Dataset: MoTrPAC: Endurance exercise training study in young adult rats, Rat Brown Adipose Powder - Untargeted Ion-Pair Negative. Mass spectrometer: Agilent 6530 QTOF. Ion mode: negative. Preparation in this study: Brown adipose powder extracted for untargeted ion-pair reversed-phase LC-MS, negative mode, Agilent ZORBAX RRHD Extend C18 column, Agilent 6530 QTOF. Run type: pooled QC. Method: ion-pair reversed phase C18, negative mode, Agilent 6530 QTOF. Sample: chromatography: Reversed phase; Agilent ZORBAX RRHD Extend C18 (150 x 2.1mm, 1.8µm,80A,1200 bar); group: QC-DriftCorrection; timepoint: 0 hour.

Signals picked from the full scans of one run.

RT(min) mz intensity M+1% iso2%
15.19 593.367 2.5e3 - -
15.19 934.042 2.3e3 - -
15.19 1019.019 2.3e3 28 -
15.19 570.325 2.2e3 - -
15.19 1166.695 1.9e3 - -
15.20 401.899 6.1e3 - -
15.20 826.787 4.9e3 - -
15.20 438.268 4.0e3 - -
15.20 996.741 3.6e3 - -
15.20 297.244 2.8e3 - -
15.20 651.077 2.4e3 - -
15.20 439.271 2.0e3 - -
15.22 801.234 8.5e3 28 -
15.22 886.213 6.9e3 - -
15.22 971.190 5.1e3 - -
15.22 502.295 4.5e3 - -
15.22 1056.167 4.0e3 - -
15.22 1141.144 3.4e3 - -
15.22 543.326 2.6e3 - -
15.22 205.083 2.4e3 - -
15.22 593.305 2.4e3 - -
15.22 801.531 2.0e3 50 -
15.22 668.626 2.0e3 - -
15.24 716.257 9.9e3 38 -
15.24 563.272 7.8e3 - -
15.24 604.363 6.8e3 48 -
15.24 461.323 6.2e3 20 16
15.24 526.306 5.3e3 - -
15.24 425.258 5.2e3 30 -
15.24 458.349 5.1e3 33 -
15.24 549.320 4.5e3 - -
15.24 648.250 4.5e3 - -
15.24 692.314 3.0e3 30 -
15.24 161.093 3.0e3 - -
15.24 733.227 2.9e3 - -
15.24 923.654 2.8e3 - -
15.24 383.222 2.6e3 - -
15.24 719.273 2.4e3 - -
15.24 673.368 2.3e3 - -
15.24 862.268 2.2e3 - -
